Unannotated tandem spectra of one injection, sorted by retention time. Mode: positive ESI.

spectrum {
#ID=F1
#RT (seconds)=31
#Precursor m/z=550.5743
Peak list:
ion 84.0715: 25
ion 116.0597: 39
ion 120.0704: 22
ion 127.0751: 25
ion 129.0901: 39
ion 136.0618: 23
ion 138.0408: 24
ion 147.0952: 34
ion 148.0452: 23
ion 171.0598: 38
ion 173.0746: 46
ion 173.1106: 28
ion 181.0799: 27
ion 187.0893: 53
ion 189.0701: 26
ion 197.0741: 38
ion 201.1039: 51
ion 215.1209: 21
ion 229.0977: 100
ion 230.1004: 27
ion 244.1073: 47
ion 280.0966: 24
ion 286.1095: 53
ion 308.0886: 39
ion 324.0606: 22
ion 326.1088: 25
ion 350.1012: 22
ion 548.2015: 23
}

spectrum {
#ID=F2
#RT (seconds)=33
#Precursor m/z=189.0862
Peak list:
ion 84.0311: 3
ion 84.0647: 4
ion 86.0775: 3
ion 94.0454: 9
ion 95.0299: 9
ion 112.0529: 100
ion 113.0365: 2
ion 113.0556: 16
ion 117.0343: 3
ion 120.0571: 3
ion 126.0662: 3
ion 130.0413: 4
ion 130.0603: 13
ion 131.0629: 4
ion 143.0439: 3
ion 144.0492: 3
ion 159.0362: 4
ion 160.0432: 8
}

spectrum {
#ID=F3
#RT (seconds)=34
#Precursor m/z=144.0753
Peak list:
ion 70.8792: 9
ion 82.0485: 5
ion 83.9809: 8
ion 84.0283: 13
ion 84.0641: 58
ion 84.9928: 34
ion 85.0484: 88
ion 86.0522: 33
ion 96.9913: 10
ion 98.0001: 7
ion 108.0283: 11
ion 111.9996: 64
ion 112.0890: 30
ion 113.0074: 100
ion 114.0206: 13
ion 115.0092: 11
ion 118.0130: 12
ion 120.9899: 10
ion 121.0162: 14
ion 123.9685: 10
ion 126.0127: 11
}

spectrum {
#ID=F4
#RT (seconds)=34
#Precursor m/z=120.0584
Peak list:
ion 77.0246: 24
ion 78.0253: 7
ion 91.0098: 4
ion 91.0361: 48
ion 92.0402: 16
ion 93.0377: 8
ion 93.0512: 5
ion 94.0442: 6
ion 102.0267: 18
ion 103.0338: 100
ion 104.0107: 5
ion 104.0365: 19
ion 105.0003: 6
ion 105.0513: 6
ion 117.0335: 13
ion 118.0422: 20
ion 118.0637: 4
ion 120.0574: 25
}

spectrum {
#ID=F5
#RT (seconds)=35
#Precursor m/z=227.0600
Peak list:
ion 82.0484: 16
ion 84.0273: 100
ion 84.0651: 17
ion 94.0470: 12
ion 98.0401: 13
ion 108.0593: 12
ion 112.0540: 17
ion 116.0472: 59
ion 120.0588: 18
ion 122.0311: 12
ion 123.0686: 12
ion 125.0471: 63
ion 127.0607: 12
ion 128.0448: 25
ion 129.0761: 15
ion 132.0382: 13
ion 137.0812: 12
ion 138.0278: 15
ion 153.0732: 21
ion 154.0452: 18
ion 166.0645: 12
ion 180.0752: 13
ion 181.0625: 81
ion 181.0976: 23
ion 182.0603: 18
ion 209.0562: 14
ion 209.0900: 23
ion 211.1013: 12
}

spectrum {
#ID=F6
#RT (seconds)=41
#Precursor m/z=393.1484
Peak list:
ion 86.0530: 20
ion 86.0877: 4
ion 103.0456: 6
ion 113.0986: 4
ion 116.0628: 5
ion 118.0780: 26
ion 120.0719: 100
ion 121.0745: 9
ion 129.0945: 6
ion 130.0778: 4
ion 131.0379: 5
ion 136.0645: 5
ion 141.0922: 14
ion 142.0931: 4
ion 149.0470: 4
ion 166.0743: 31
ion 169.0849: 10
ion 173.1163: 8
ion 175.0741: 5
ion 177.0896: 26
ion 189.0738: 92
ion 190.0775: 9
ion 203.0646: 6
ion 211.0928: 39
ion 212.0965: 7
ion 227.0876: 6
ion 228.1182: 7
ion 311.1346: 4
}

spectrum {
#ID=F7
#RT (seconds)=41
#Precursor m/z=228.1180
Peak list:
ion 84.0375: 12
ion 84.0739: 9
ion 85.0323: 23
ion 86.0905: 27
ion 91.0473: 5
ion 96.0719: 12
ion 98.0392: 10
ion 110.0130: 8
ion 110.0586: 4
ion 113.0265: 21
ion 113.0984: 66
ion 114.1022: 7
ion 116.0620: 20
ion 120.0717: 14
ion 121.0562: 5
ion 124.0662: 6
ion 125.0632: 5
ion 126.0460: 4
ion 129.0912: 5
ion 138.0444: 5
ion 138.1185: 5
ion 141.0918: 100
ion 142.0929: 8
ion 147.0976: 5
ion 169.0841: 9
ion 181.0836: 7
ion 209.1129: 7
ion 211.0915: 18
}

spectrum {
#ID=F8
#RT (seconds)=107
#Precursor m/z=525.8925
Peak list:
ion 120.0774: 32
ion 126.0486: 45
ion 127.0828: 65
ion 132.0610: 28
ion 138.0516: 100
ion 141.0943: 25
ion 143.1143: 30
ion 144.0616: 64
ion 155.0762: 46
ion 162.0712: 73
ion 168.0614: 27
ion 171.0723: 41
ion 172.1054: 28
ion 180.0760: 27
ion 186.0681: 33
ion 199.1051: 35
ion 213.0829: 25
ion 214.1133: 25
ion 221.1234: 25
ion 229.1116: 39
ion 242.1043: 71
ion 276.1006: 40
ion 296.1165: 25
ion 314.1272: 26
ion 352.1864: 25
ion 355.1881: 34
ion 430.2119: 24
ion 431.1998: 25
}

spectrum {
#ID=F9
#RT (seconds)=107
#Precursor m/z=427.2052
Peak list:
ion 84.0424: 27
ion 84.0761: 26
ion 102.0544: 25
ion 114.0868: 32
ion 115.0819: 26
ion 120.0781: 57
ion 123.0519: 21
ion 127.0812: 100
ion 129.0990: 41
ion 132.0632: 40
ion 139.0819: 35
ion 141.0990: 20
ion 142.0799: 29
ion 143.0419: 20
ion 153.0716: 20
ion 155.0788: 35
ion 165.0617: 21
ion 178.0657: 21
ion 183.0737: 20
ion 193.0765: 23
ion 209.0893: 36
ion 214.0756: 20
ion 229.1127: 55
ion 231.0989: 22
ion 244.1110: 24
ion 269.1043: 23
ion 356.1067: 23
ion 427.2067: 24
}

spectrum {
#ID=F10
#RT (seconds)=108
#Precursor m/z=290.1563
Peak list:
ion 82.0619: 26
ion 86.0928: 15
ion 96.0422: 13
ion 103.0507: 21
ion 110.0615: 19
ion 110.0664: 13
ion 112.0826: 13
ion 115.0812: 12
ion 118.0587: 16
ion 120.0761: 100
ion 121.0816: 21
ion 127.0835: 49
ion 128.1026: 17
ion 129.0972: 14
ion 130.0584: 13
ion 132.0787: 17
ion 134.0542: 22
ion 144.0779: 19
ion 145.0840: 17
ion 146.0542: 36
ion 153.0981: 42
ion 155.0774: 15
ion 170.0617: 13
ion 172.0985: 21
ion 175.1144: 13
ion 181.0892: 14
ion 188.0648: 51
ion 243.1403: 13
}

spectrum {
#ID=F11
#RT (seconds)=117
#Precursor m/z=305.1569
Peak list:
ion 80.0506: 8
ion 84.0420: 7
ion 86.0963: 10
ion 94.0814: 6
ion 98.0969: 10
ion 105.0733: 6
ion 112.0885: 7
ion 129.1038: 7
ion 130.0640: 10
ion 142.0656: 8
ion 144.0768: 9
ion 145.0918: 7
ion 153.1039: 6
ion 156.0784: 10
ion 159.0949: 7
ion 162.0760: 10
ion 171.0310: 6
ion 174.1106: 6
ion 175.1173: 8
ion 179.0716: 7
ion 181.0948: 6
ion 189.0715: 8
ion 209.0629: 7
ion 214.0963: 6
ion 260.1382: 7
ion 263.1318: 9
ion 299.1005: 8
ion 305.1570: 100
}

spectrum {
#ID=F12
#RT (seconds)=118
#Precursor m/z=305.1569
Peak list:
ion 84.0417: 6
ion 84.0811: 6
ion 86.0943: 7
ion 86.1127: 6
ion 93.0488: 6
ion 95.0604: 6
ion 103.0542: 14
ion 105.9964: 7
ion 110.0716: 13
ion 120.0791: 8
ion 128.1061: 7
ion 129.1001: 8
ion 130.0653: 11
ion 131.0642: 6
ion 136.0762: 7
ion 144.0824: 10
ion 155.1143: 6
ion 156.0529: 8
ion 168.0318: 7
ion 171.0404: 8
ion 190.0634: 7
ion 227.1354: 10
ion 237.1400: 7
ion 240.0811: 8
ion 251.1624: 6
ion 285.0734: 6
ion 301.1015: 6
ion 305.1582: 100
}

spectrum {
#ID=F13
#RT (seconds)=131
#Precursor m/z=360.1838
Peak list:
ion 110.0701: 3
ion 112.1126: 2
ion 120.0780: 2
ion 129.1018: 2
ion 129.1396: 2
ion 132.0998: 2
ion 137.0236: 100
ion 138.0261: 11
ion 146.1644: 3
ion 166.0854: 2
ion 182.1291: 2
ion 183.1117: 3
ion 194.0817: 64
ion 195.0833: 6
ion 207.1402: 2
ion 211.1067: 2
ion 230.1861: 2
ion 260.1594: 3
ion 265.1541: 3
ion 282.1793: 7
ion 285.1444: 6
ion 302.1700: 9
ion 303.1740: 3
}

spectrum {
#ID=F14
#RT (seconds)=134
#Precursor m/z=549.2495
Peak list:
ion 84.0420: 21
ion 110.0675: 25
ion 115.0830: 87
ion 116.0660: 18
ion 120.0776: 24
ion 129.0633: 18
ion 129.0981: 25
ion 136.0570: 21
ion 138.0514: 41
ion 155.0749: 21
ion 171.0704: 15
ion 173.0888: 18
ion 181.0930: 71
ion 182.0943: 17
ion 189.0815: 17
ion 198.1175: 45
ion 199.1244: 18
ion 209.0871: 100
ion 226.1125: 96
ion 227.1083: 28
ion 230.1258: 16
ion 274.1152: 16
ion 306.1348: 30
ion 324.1499: 30
ion 341.1718: 20
ion 403.1317: 23
ion 406.1944: 21
ion 451.2059: 18
}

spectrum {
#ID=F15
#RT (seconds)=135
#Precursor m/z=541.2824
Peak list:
ion 102.0524: 16
ion 110.0683: 16
ion 115.0835: 22
ion 127.0819: 53
ion 132.0606: 19
ion 136.0710: 20
ion 138.0507: 33
ion 139.0575: 20
ion 155.0784: 100
ion 159.0714: 15
ion 183.1452: 42
ion 201.1221: 15
ion 211.1384: 43
ion 213.1199: 18
ion 226.1125: 18
ion 229.1149: 16
ion 238.1131: 41
ion 240.1619: 33
ion 256.1213: 36
ion 268.1594: 31
ion 286.1679: 56
ion 300.1469: 23
ion 302.0955: 15
ion 341.2091: 19
ion 343.1898: 20
ion 344.1930: 16
ion 438.2505: 25
ion 541.2827: 61
}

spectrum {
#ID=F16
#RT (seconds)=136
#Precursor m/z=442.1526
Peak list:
ion 84.0406: 32
ion 86.0940: 64
ion 102.0513: 38
ion 116.0667: 36
ion 130.0459: 50
ion 132.0624: 23
ion 147.0424: 44
ion 148.0562: 28
ion 152.0658: 58
ion 155.0780: 31
ion 166.0701: 66
ion 168.0623: 38
ion 171.0724: 35
ion 181.0928: 24
ion 196.0561: 28
ion 199.1754: 72
ion 201.0835: 37
ion 208.0772: 24
ion 213.1176: 100
ion 215.1284: 28
ion 227.0955: 25
ion 231.0937: 23
ion 299.1161: 60
ion 327.1126: 74
ion 328.1135: 34
ion 347.1540: 90
ion 410.1428: 39
ion 438.1422: 70
}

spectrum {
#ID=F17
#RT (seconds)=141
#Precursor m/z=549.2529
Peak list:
ion 115.0840: 44
ion 116.0664: 14
ion 120.0787: 7
ion 126.0520: 6
ion 127.0841: 9
ion 129.0984: 8
ion 132.0621: 7
ion 136.0623: 8
ion 138.0529: 17
ion 162.0732: 9
ion 171.0728: 8
ion 181.0928: 64
ion 186.0725: 8
ion 198.1185: 39
ion 199.1075: 6
ion 209.0875: 85
ion 210.0909: 6
ion 226.1133: 100
ion 227.0994: 19
ion 276.1003: 6
ion 278.1428: 8
ion 301.1431: 7
ion 306.1364: 12
ion 323.1636: 17
ion 324.1462: 19
ion 341.1741: 20
ion 406.1963: 6
ion 434.1896: 6
}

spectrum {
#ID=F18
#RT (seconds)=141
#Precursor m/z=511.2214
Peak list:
ion 104.0498: 8
ion 112.0863: 4
ion 115.0834: 8
ion 116.0671: 8
ion 120.0769: 5
ion 127.0821: 6
ion 129.0988: 9
ion 132.0612: 4
ion 136.0724: 100
ion 137.0758: 11
ion 138.0515: 6
ion 143.0782: 4
ion 146.0599: 17
ion 155.0779: 11
ion 158.0886: 13
ion 171.0720: 5
ion 173.1252: 6
ion 174.0526: 7
ion 175.1142: 31
ion 181.0927: 4
ion 206.0890: 19
ion 209.0858: 4
ion 213.1180: 6
ion 244.1207: 5
ion 321.1488: 37
ion 322.1490: 7
ion 338.1727: 5
ion 511.2189: 69
}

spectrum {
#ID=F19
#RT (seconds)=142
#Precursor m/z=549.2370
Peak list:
ion 86.0912: 6
ion 112.0807: 6
ion 115.0803: 42
ion 116.0669: 7
ion 126.0490: 7
ion 129.0930: 8
ion 138.0487: 10
ion 162.0686: 9
ion 171.0674: 10
ion 172.0988: 6
ion 181.0874: 62
ion 182.0920: 8
ion 198.1138: 42
ion 199.1151: 8
ion 209.0812: 79
ion 210.0853: 9
ion 226.1064: 100
ion 227.1071: 12
ion 244.1167: 7
ion 276.0962: 6
ion 306.1282: 14
ion 323.1537: 8
ion 324.1365: 18
ion 325.1433: 7
ion 341.1644: 18
ion 342.1660: 6
ion 406.1873: 15
ion 434.1788: 6
}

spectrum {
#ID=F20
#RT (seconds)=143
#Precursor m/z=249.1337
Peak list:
ion 80.0437: 4
ion 82.0592: 35
ion 83.0637: 5
ion 84.0755: 7
ion 90.0498: 7
ion 91.0483: 5
ion 99.0837: 5
ion 108.0727: 6
ion 109.0689: 10
ion 110.0528: 34
ion 120.0721: 5
ion 125.0990: 8
ion 127.0790: 100
ion 128.0782: 8
ion 136.0647: 4
ion 140.0812: 4
ion 145.0766: 14
ion 153.0934: 68
ion 154.0911: 5
ion 172.0964: 6
ion 180.1051: 9
ion 181.0870: 25
ion 197.1304: 6
ion 198.1107: 16
ion 199.0977: 15
ion 208.0978: 5
ion 215.1385: 11
ion 244.1135: 6
}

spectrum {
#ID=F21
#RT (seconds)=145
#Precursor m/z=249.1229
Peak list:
ion 82.0557: 44
ion 84.0727: 8
ion 90.0462: 4
ion 99.0817: 8
ion 108.0315: 6
ion 108.0705: 12
ion 109.0654: 17
ion 110.0490: 40
ion 111.0554: 4
ion 120.0688: 13
ion 125.0943: 12
ion 126.0967: 5
ion 127.0733: 100
ion 128.0748: 8
ion 135.0773: 10
ion 136.0592: 5
ion 137.0576: 6
ion 145.0711: 9
ion 153.0862: 85
ion 154.0852: 18
ion 163.0679: 7
ion 172.0911: 9
ion 180.0949: 11
ion 181.0797: 19
ion 198.1034: 15
ion 199.0868: 11
ion 224.1204: 6
ion 225.1115: 5
}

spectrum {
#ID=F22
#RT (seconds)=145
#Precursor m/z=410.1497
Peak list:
ion 86.0873: 10
ion 110.0591: 23
ion 119.0369: 11
ion 120.0668: 17
ion 127.0733: 11
ion 128.0557: 8
ion 129.0878: 16
ion 130.0375: 7
ion 132.0510: 7
ion 132.0867: 10
ion 136.0614: 100
ion 137.0659: 15
ion 138.0414: 11
ion 141.0867: 16
ion 153.0881: 7
ion 155.1026: 12
ion 156.0623: 8
ion 156.0889: 13
ion 165.0370: 13
ion 169.0792: 12
ion 182.0627: 13
ion 183.0950: 9
ion 198.0373: 7
ion 201.1023: 42
ion 216.0449: 7
ion 244.1055: 11
ion 247.1045: 12
ion 251.0748: 8
}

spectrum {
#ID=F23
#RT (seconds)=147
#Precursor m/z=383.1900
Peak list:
ion 84.0362: 23
ion 84.0729: 18
ion 86.0521: 16
ion 110.0608: 15
ion 112.0626: 13
ion 116.0601: 27
ion 120.0678: 35
ion 127.0735: 100
ion 129.0898: 30
ion 136.0639: 17
ion 141.0499: 13
ion 143.0675: 12
ion 155.0658: 50
ion 167.0750: 12
ion 171.0582: 14
ion 175.0986: 15
ion 186.0949: 15
ion 197.0803: 13
ion 200.0879: 11
ion 213.0996: 13
ion 226.0925: 15
ion 227.0766: 15
ion 229.1326: 21
ion 238.1042: 12
ion 240.0107: 12
ion 242.0901: 11
ion 252.1059: 13
ion 293.0800: 15
}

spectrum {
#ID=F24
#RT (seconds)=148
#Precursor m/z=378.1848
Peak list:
ion 84.0731: 35
ion 86.0508: 32
ion 86.0855: 60
ion 101.0580: 23
ion 103.0458: 25
ion 110.0605: 24
ion 115.0741: 22
ion 116.0575: 67
ion 120.0683: 100
ion 127.0739: 22
ion 129.0522: 30
ion 129.0889: 67
ion 152.0588: 33
ion 153.0542: 25
ion 158.0757: 26
ion 166.0685: 38
ion 172.0533: 22
ion 175.1028: 38
ion 183.0949: 23
ion 185.0744: 29
ion 199.0889: 35
ion 199.1592: 30
ion 227.0804: 31
ion 235.0874: 28
ion 258.0844: 25
ion 269.0966: 38
ion 303.1462: 40
ion 310.1072: 23
}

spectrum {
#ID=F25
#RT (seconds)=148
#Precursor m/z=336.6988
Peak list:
ion 82.0591: 20
ion 84.0760: 64
ion 86.0552: 16
ion 86.0908: 84
ion 102.0483: 28
ion 116.0663: 16
ion 120.0739: 64
ion 121.0778: 24
ion 127.0782: 100
ion 128.0644: 16
ion 128.0809: 18
ion 129.0929: 36
ion 130.0786: 54
ion 136.0650: 18
ion 143.1104: 19
ion 147.1067: 30
ion 153.0950: 36
ion 155.0742: 21
ion 166.0787: 16
ion 173.0830: 35
ion 181.0842: 15
ion 199.0962: 32
ion 201.0774: 22
ion 215.1278: 37
ion 237.0726: 15
ion 239.0896: 18
ion 243.1187: 53
ion 246.1656: 25
}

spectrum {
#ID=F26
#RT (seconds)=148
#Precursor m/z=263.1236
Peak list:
ion 86.0531: 4
ion 86.0930: 5
ion 91.0481: 5
ion 93.0396: 4
ion 102.0471: 3
ion 103.0477: 22
ion 104.0489: 7
ion 110.0652: 9
ion 116.0636: 18
ion 119.0643: 4
ion 120.0739: 100
ion 121.0777: 7
ion 127.0823: 6
ion 129.0936: 5
ion 130.0590: 6
ion 130.0738: 5
ion 131.0579: 5
ion 138.0857: 4
ion 141.0570: 4
ion 144.0752: 3
ion 146.0491: 3
ion 148.0695: 3
ion 160.1039: 12
ion 170.0621: 11
ion 183.1392: 4
ion 187.1110: 3
ion 206.0845: 4
ion 261.1128: 4
}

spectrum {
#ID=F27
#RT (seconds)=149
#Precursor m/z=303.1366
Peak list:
ion 84.0379: 20
ion 84.0748: 26
ion 86.0907: 72
ion 103.0487: 27
ion 110.0643: 17
ion 112.0709: 52
ion 118.0560: 17
ion 120.0735: 100
ion 121.0817: 16
ion 127.0791: 19
ion 128.0996: 57
ion 129.0956: 27
ion 130.0400: 32
ion 130.0566: 18
ion 136.0714: 13
ion 144.0722: 39
ion 146.0513: 69
ion 147.0546: 17
ion 148.0523: 20
ion 159.0797: 21
ion 167.0815: 13
ion 172.0948: 14
ion 175.1078: 14
ion 188.0599: 94
ion 189.0621: 24
ion 195.0788: 36
ion 214.0871: 16
ion 219.1010: 14
}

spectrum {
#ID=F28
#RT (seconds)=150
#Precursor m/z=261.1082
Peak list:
ion 84.0746: 3
ion 86.0549: 6
ion 91.0478: 6
ion 103.0479: 31
ion 110.0630: 3
ion 116.0644: 8
ion 120.0733: 100
ion 121.0760: 6
ion 129.0939: 5
ion 130.0813: 5
ion 141.0603: 3
ion 146.0870: 5
ion 151.0450: 3
ion 152.0507: 3
ion 158.0185: 3
ion 160.1031: 10
ion 165.0649: 3
ion 169.0551: 3
ion 170.0576: 22
ion 170.0870: 11
ion 171.0635: 3
ion 171.0909: 3
ion 175.1024: 3
ion 187.1121: 8
ion 188.0950: 3
ion 188.1158: 6
ion 215.1072: 8
ion 261.1049: 3
}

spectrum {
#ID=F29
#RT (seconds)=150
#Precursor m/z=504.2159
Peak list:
ion 86.0902: 19
ion 116.0628: 14
ion 120.0741: 62
ion 127.0785: 72
ion 129.0952: 20
ion 132.0579: 26
ion 138.0461: 26
ion 144.0582: 12
ion 155.0722: 64
ion 157.0852: 12
ion 171.0654: 19
ion 172.0992: 12
ion 181.0852: 12
ion 189.0764: 12
ion 191.1069: 20
ion 199.0965: 21
ion 199.1683: 16
ion 215.1247: 16
ion 219.1000: 19
ion 229.1053: 100
ion 230.1085: 16
ion 241.0671: 12
ion 243.1234: 16
ion 259.0782: 15
ion 261.1072: 12
ion 276.1185: 12
ion 286.1228: 26
ion 403.0784: 13
}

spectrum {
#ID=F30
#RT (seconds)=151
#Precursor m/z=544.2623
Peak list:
ion 86.0901: 16
ion 115.0793: 14
ion 127.0788: 14
ion 129.0940: 32
ion 132.0561: 15
ion 138.0447: 17
ion 141.0922: 11
ion 155.0710: 19
ion 171.0664: 18
ion 185.0826: 56
ion 185.1545: 39
ion 186.0666: 10
ion 187.0602: 15
ion 187.0975: 11
ion 189.0735: 11
ion 199.0951: 23
ion 201.1117: 22
ion 213.0747: 88
ion 213.1448: 14
ion 214.0779: 11
ion 217.0699: 22
ion 231.0845: 12
ion 235.0776: 32
ion 245.0980: 45
ion 259.0769: 13
ion 314.1147: 32
ion 332.1256: 100
ion 333.1263: 19
}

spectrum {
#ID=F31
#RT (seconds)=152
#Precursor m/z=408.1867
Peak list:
ion 86.0906: 9
ion 91.0479: 3
ion 103.0460: 5
ion 110.0630: 3
ion 119.0404: 3
ion 120.0727: 100
ion 121.0752: 9
ion 129.0931: 5
ion 130.0436: 3
ion 136.0670: 26
ion 144.0563: 3
ion 145.0519: 3
ion 148.0515: 6
ion 153.0902: 3
ion 160.0699: 3
ion 164.0957: 4
ion 177.0903: 4
ion 196.1279: 3
ion 201.1106: 9
ion 212.1141: 4
ion 230.1232: 8
ion 233.0795: 3
ion 233.1505: 25
ion 234.1527: 4
ion 243.1195: 3
ion 247.1111: 4
ion 261.1262: 5
ion 323.1743: 5
}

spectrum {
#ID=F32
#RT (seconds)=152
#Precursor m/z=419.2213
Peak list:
ion 84.0376: 3
ion 84.0746: 4
ion 86.0900: 23
ion 87.0490: 2
ion 87.0909: 4
ion 105.0567: 4
ion 110.0631: 2
ion 112.0765: 3
ion 116.0621: 3
ion 120.0724: 4
ion 127.0790: 5
ion 128.0978: 8
ion 129.0950: 6
ion 138.0460: 4
ion 156.0662: 2
ion 159.0842: 2
ion 170.0540: 3
ion 171.0640: 5
ion 173.1169: 100
ion 174.1208: 8
ion 175.1086: 4
ion 197.0821: 2
ion 201.1104: 21
ion 219.1201: 9
ion 227.0721: 5
ion 245.0831: 2
ion 270.1235: 2
ion 275.1155: 3
}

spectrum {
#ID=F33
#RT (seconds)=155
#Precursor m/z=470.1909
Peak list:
ion 86.0819: 6
ion 102.0377: 5
ion 116.0534: 5
ion 120.0629: 13
ion 127.0686: 6
ion 129.0834: 7
ion 132.0462: 22
ion 141.0441: 5
ion 141.0811: 42
ion 142.0851: 5
ion 143.0970: 10
ion 155.0590: 7
ion 169.0726: 47
ion 170.0769: 9
ion 171.0506: 5
ion 187.0797: 6
ion 198.0951: 7
ion 199.0801: 5
ion 199.1521: 5
ion 226.0856: 100
ion 227.0877: 12
ion 245.0774: 11
ion 245.1123: 4
ion 301.0295: 8
ion 311.1614: 44
ion 312.1641: 10
ion 339.1524: 18
ion 470.1921: 6
}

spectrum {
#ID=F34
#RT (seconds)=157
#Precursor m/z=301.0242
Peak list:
ion 84.0309: 41
ion 84.0667: 46
ion 86.0816: 85
ion 102.0366: 50
ion 110.0528: 57
ion 112.0690: 52
ion 120.0244: 41
ion 120.0613: 72
ion 127.0652: 73
ion 128.0864: 49
ion 129.0824: 76
ion 130.0308: 55
ion 130.0438: 43
ion 140.9985: 77
ion 159.0063: 78
ion 172.0478: 45
ion 177.0145: 59
ion 186.0792: 43
ion 188.0396: 41
ion 192.9642: 41
ion 192.9865: 44
ion 195.0226: 65
ion 198.0230: 68
ion 209.0691: 42
ion 211.0531: 100
ion 239.0429: 83
ion 283.0638: 51
ion 301.0234: 56
}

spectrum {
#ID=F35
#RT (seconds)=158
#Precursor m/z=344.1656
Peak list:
ion 84.0300: 7
ion 84.0662: 13
ion 86.0810: 8
ion 110.0516: 6
ion 120.0606: 5
ion 129.0805: 100
ion 130.0278: 30
ion 130.0829: 8
ion 139.0643: 7
ion 141.0767: 6
ion 147.0526: 20
ion 169.0698: 5
ion 187.0766: 18
ion 197.1321: 11
ion 198.0905: 11
ion 199.0731: 6
ion 199.1485: 8
ion 216.0979: 35
ion 224.1372: 12
ion 241.1158: 6
ion 254.1076: 5
ion 260.1171: 9
ion 267.1233: 7
ion 270.1352: 20
ion 294.1294: 5
ion 301.1707: 5
ion 311.1559: 14
ion 329.1635: 15
}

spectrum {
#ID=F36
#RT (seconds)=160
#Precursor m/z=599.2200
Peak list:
ion 112.0687: 4
ion 115.0676: 6
ion 116.0516: 10
ion 127.0297: 3
ion 128.0870: 7
ion 156.0767: 6
ion 173.0291: 6
ion 197.0721: 12
ion 214.0970: 4
ion 232.1042: 7
ion 255.1056: 8
ion 269.0821: 3
ion 287.0904: 3
ion 294.0732: 4
ion 312.0808: 23
ion 313.0837: 3
ion 329.1065: 4
ion 329.1411: 39
ion 330.1435: 6
ion 347.1114: 4
ion 398.1528: 3
ion 427.1255: 6
ion 444.1492: 24
ion 445.1530: 4
ion 456.1846: 4
ion 484.1731: 7
ion 502.1821: 10
ion 599.2193: 100
}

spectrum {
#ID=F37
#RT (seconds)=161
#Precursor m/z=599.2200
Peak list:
ion 112.0693: 6
ion 115.0672: 7
ion 116.0529: 15
ion 120.0631: 5
ion 127.0676: 4
ion 128.0862: 8
ion 138.0324: 5
ion 156.0787: 5
ion 172.0813: 6
ion 173.0281: 8
ion 197.0727: 15
ion 214.0967: 7
ion 232.1037: 10
ion 255.1050: 11
ion 272.1255: 4
ion 312.0813: 27
ion 313.0818: 5
ion 329.1056: 6
ion 329.1414: 45
ion 330.1421: 8
ion 347.1140: 6
ion 398.1494: 5
ion 427.1266: 8
ion 444.1489: 27
ion 445.1534: 5
ion 484.1748: 9
ion 502.1826: 10
ion 599.2206: 100
}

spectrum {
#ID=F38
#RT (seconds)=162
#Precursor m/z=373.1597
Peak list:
ion 82.0518: 21
ion 84.0669: 14
ion 86.0474: 15
ion 112.0676: 11
ion 116.0519: 21
ion 120.0619: 27
ion 126.0342: 12
ion 127.0666: 100
ion 129.0814: 54
ion 153.0777: 66
ion 154.0800: 16
ion 155.0569: 13
ion 157.1059: 11
ion 158.9900: 12
ion 167.0566: 16
ion 172.0820: 35
ion 173.0644: 14
ion 181.0694: 43
ion 198.0923: 30
ion 199.0771: 85
ion 200.0789: 11
ion 215.1161: 19
ion 225.0996: 14
ion 226.0829: 21
ion 227.0681: 19
ion 243.1073: 24
ion 244.0927: 47
ion 352.1434: 11
}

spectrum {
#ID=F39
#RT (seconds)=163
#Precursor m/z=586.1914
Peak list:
ion 110.0576: 100
ion 116.0556: 13
ion 120.0654: 20
ion 127.0709: 8
ion 129.0860: 11
ion 136.0695: 14
ion 138.0472: 9
ion 155.0620: 12
ion 164.0608: 12
ion 171.0558: 9
ion 181.0865: 57
ion 182.0876: 7
ion 201.1008: 9
ion 208.0937: 12
ion 209.0788: 88
ion 210.0809: 12
ion 229.0915: 14
ion 262.0992: 9
ion 263.1073: 9
ion 306.0826: 43
ion 307.0870: 11
ion 324.0909: 70
ion 325.0937: 11
ion 443.1504: 24
ion 444.1542: 7
ion 471.1407: 35
ion 472.1436: 10
ion 586.1906: 32
}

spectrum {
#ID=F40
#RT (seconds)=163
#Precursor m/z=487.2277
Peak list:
ion 86.0860: 26
ion 115.0728: 9
ion 116.0571: 9
ion 120.0659: 13
ion 127.0705: 10
ion 129.0871: 14
ion 130.0350: 8
ion 136.0565: 11
ion 156.0953: 18
ion 158.0740: 18
ion 171.0543: 9
ion 172.0763: 26
ion 175.0978: 64
ion 183.0910: 10
ion 185.1423: 9
ion 187.0831: 10
ion 189.0654: 8
ion 200.0672: 11
ion 201.0996: 21
ion 211.1189: 14
ion 229.0916: 17
ion 231.0814: 8
ion 254.0704: 13
ion 261.1120: 9
ion 271.1429: 29
ion 272.1440: 9
ion 387.2227: 16
ion 487.2276: 100
}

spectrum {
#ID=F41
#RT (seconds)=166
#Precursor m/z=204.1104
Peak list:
ion 92.0171: 5
ion 94.0331: 2
ion 109.0436: 3
ion 119.0266: 42
ion 120.0284: 3
ion 136.0524: 100
ion 137.0384: 9
ion 137.0524: 9
ion 148.0508: 16
}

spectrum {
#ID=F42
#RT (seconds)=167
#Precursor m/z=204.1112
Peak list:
ion 92.0181: 3
ion 94.0330: 4
ion 109.0412: 3
ion 119.0272: 49
ion 120.0303: 4
ion 121.0422: 2
ion 136.0530: 100
ion 137.0379: 8
ion 137.0544: 8
ion 148.0531: 19
ion 157.0653: 4
}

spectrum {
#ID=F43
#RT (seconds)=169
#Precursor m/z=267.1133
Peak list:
ion 84.0742: 35
ion 101.0973: 7
ion 103.0480: 8
ion 104.0476: 9
ion 109.0694: 7
ion 110.0624: 20
ion 120.0349: 16
ion 120.0714: 32
ion 123.0833: 8
ion 129.0918: 100
ion 130.0965: 8
ion 134.0488: 9
ion 139.0769: 6
ion 141.0121: 7
ion 147.0985: 6
ion 153.0912: 10
ion 165.0537: 7
ion 169.0858: 8
ion 170.0482: 9
ion 175.1089: 9
ion 177.0877: 7
ion 186.1085: 12
ion 195.0434: 9
ion 196.0803: 12
ion 198.0418: 19
ion 216.0506: 13
ion 265.1762: 7
ion 267.1115: 19
}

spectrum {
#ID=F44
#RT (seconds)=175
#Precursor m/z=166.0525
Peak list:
ion 77.0216: 11
ion 78.0185: 6
ion 79.9654: 8
ion 81.9812: 6
ion 84.9439: 8
ion 89.0157: 6
ion 89.0420: 7
ion 91.0364: 11
ion 93.0265: 7
ion 94.0540: 8
ion 99.0052: 7
ion 102.0261: 9
ion 103.0338: 84
ion 104.0372: 10
ion 110.0750: 6
ion 110.9518: 7
ion 112.0538: 6
ion 120.0555: 100
ion 121.0617: 16
ion 122.9670: 6
ion 130.9689: 7
ion 132.0540: 6
ion 133.0520: 6
ion 135.0656: 6
ion 137.0796: 11
ion 139.0966: 15
ion 149.0750: 7
ion 152.9939: 6
}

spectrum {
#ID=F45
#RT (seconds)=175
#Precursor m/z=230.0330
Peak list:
ion 84.0261: 32
ion 84.0640: 28
ion 85.0211: 30
ion 86.0792: 78
ion 96.0469: 11
ion 97.9695: 14
ion 99.0692: 16
ion 101.0496: 22
ion 110.0402: 12
ion 110.0738: 12
ion 113.0107: 13
ion 115.0249: 16
ion 120.0562: 42
ion 127.0610: 71
ion 128.0698: 11
ion 130.0380: 18
ion 130.0558: 14
ion 138.0673: 17
ion 139.0583: 12
ion 140.0319: 12
ion 146.0302: 14
ion 155.0855: 66
ion 160.0438: 20
ion 172.9952: 13
ion 176.9836: 14
ion 183.0743: 100
ion 184.0778: 23
ion 211.1027: 18
}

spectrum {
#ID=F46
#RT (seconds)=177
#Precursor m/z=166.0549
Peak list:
ion 67.0580: 8
ion 77.0234: 7
ion 84.9454: 14
ion 91.0361: 40
ion 93.0500: 11
ion 97.0581: 8
ion 102.0272: 10
ion 103.0342: 100
ion 104.0379: 11
ion 107.0288: 23
ion 108.0306: 7
ion 118.0406: 7
ion 119.0484: 13
ion 120.0575: 96
ion 122.0687: 9
ion 122.0881: 9
ion 123.0035: 8
ion 123.0741: 10
ion 124.0433: 7
ion 127.9801: 7
ion 130.9907: 7
ion 136.0769: 7
ion 139.1000: 8
ion 141.0244: 7
ion 146.9933: 7
ion 153.9920: 9
ion 158.0523: 7
ion 161.0350: 8
}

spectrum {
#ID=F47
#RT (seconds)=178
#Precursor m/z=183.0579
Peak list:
ion 90.0266: 1
ion 91.0363: 1
ion 97.0568: 1
ion 97.9701: 1
ion 102.9514: 1
ion 104.0294: 1
ion 111.0748: 1
ion 112.9721: 1
ion 115.0326: 33
ion 116.0335: 5
ion 121.0529: 1
ion 128.0374: 2
ion 129.0455: 2
ion 137.0341: 1
ion 140.0247: 5
ion 141.0323: 2
ion 142.0382: 9
ion 143.0437: 2
ion 153.0249: 1
ion 153.1110: 1
ion 154.0363: 2
ion 155.0428: 2
ion 156.0497: 3
ion 167.0322: 2
ion 168.0364: 14
ion 169.0402: 2
ion 181.0409: 4
ion 183.0571: 100
}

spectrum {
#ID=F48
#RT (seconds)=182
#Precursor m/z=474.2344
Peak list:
ion 86.0850: 52
ion 120.0667: 12
ion 129.0861: 33
ion 130.0705: 12
ion 132.0865: 15
ion 143.1002: 31
ion 145.0433: 25
ion 147.0936: 14
ion 155.0654: 14
ion 171.0579: 13
ion 171.0921: 100
ion 173.0354: 82
ion 173.0709: 22
ion 185.0345: 13
ion 185.1431: 18
ion 187.0849: 14
ion 187.1224: 17
ion 199.1581: 22
ion 215.1113: 19
ion 230.0509: 55
ion 230.0864: 29
ion 233.1217: 42
ion 242.1219: 16
ion 243.1071: 13
ion 260.1653: 21
ion 286.1374: 16
ion 315.1281: 14
ion 343.1571: 19
}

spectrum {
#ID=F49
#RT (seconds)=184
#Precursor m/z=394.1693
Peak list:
ion 86.0897: 4
ion 103.0469: 6
ion 110.0613: 4
ion 120.0714: 100
ion 121.0744: 8
ion 129.0932: 9
ion 132.0926: 15
ion 136.0657: 14
ion 141.0550: 4
ion 143.1077: 4
ion 155.1058: 6
ion 166.0757: 6
ion 169.1190: 4
ion 177.0891: 4
ion 183.1021: 6
ion 193.0844: 4
ion 201.1088: 43
ion 202.1124: 5
ion 211.1282: 4
ion 213.1071: 4
ion 235.0899: 4
ion 245.1091: 9
ion 247.1102: 26
ion 249.1419: 5
ion 263.0829: 5
ion 281.0913: 4
ion 295.1416: 4
ion 350.1404: 4
}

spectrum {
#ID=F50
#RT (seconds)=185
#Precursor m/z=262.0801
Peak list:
ion 83.9731: 2
ion 84.0746: 3
ion 103.0484: 2
ion 110.0640: 2
ion 110.0906: 2
ion 120.0716: 7
ion 129.0927: 3
ion 136.0527: 2
ion 154.0641: 2
ion 160.0426: 2
ion 170.0852: 2
ion 190.0506: 3
ion 191.0598: 2
ion 199.0527: 3
ion 206.0704: 2
ion 207.0776: 3
ion 216.0541: 4
ion 217.0617: 75
ion 218.0666: 15
ion 219.0772: 22
ion 220.0780: 6
ion 234.0861: 2
ion 235.0701: 11
ion 236.0736: 4
ion 237.0773: 2
ion 244.0716: 2
ion 245.0522: 3
ion 262.0801: 100
}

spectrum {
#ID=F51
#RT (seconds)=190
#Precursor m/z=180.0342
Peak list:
ion 92.0328: 26
ion 93.0357: 5
ion 116.0284: 3
ion 120.0233: 100
ion 121.0263: 11
ion 144.0176: 3
}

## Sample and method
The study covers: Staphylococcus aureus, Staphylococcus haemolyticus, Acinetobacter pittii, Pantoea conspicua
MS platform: maXis
Study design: Bacterial isolates from the International Space Station were extracted with 50% methanol and profiled by C18 LC-MS/MS in positive mode. The study pairs metabolomic data with metagenomes of each isolate. Runs include isolate samples, solvent and resuspension buffer blanks.
Sample: method: C18 reversed phase, positive mode, maXis Impact; material: bacterial isolate extract; extract: 50% methanol
Study: Metabolome vs Metagenome Project
Repository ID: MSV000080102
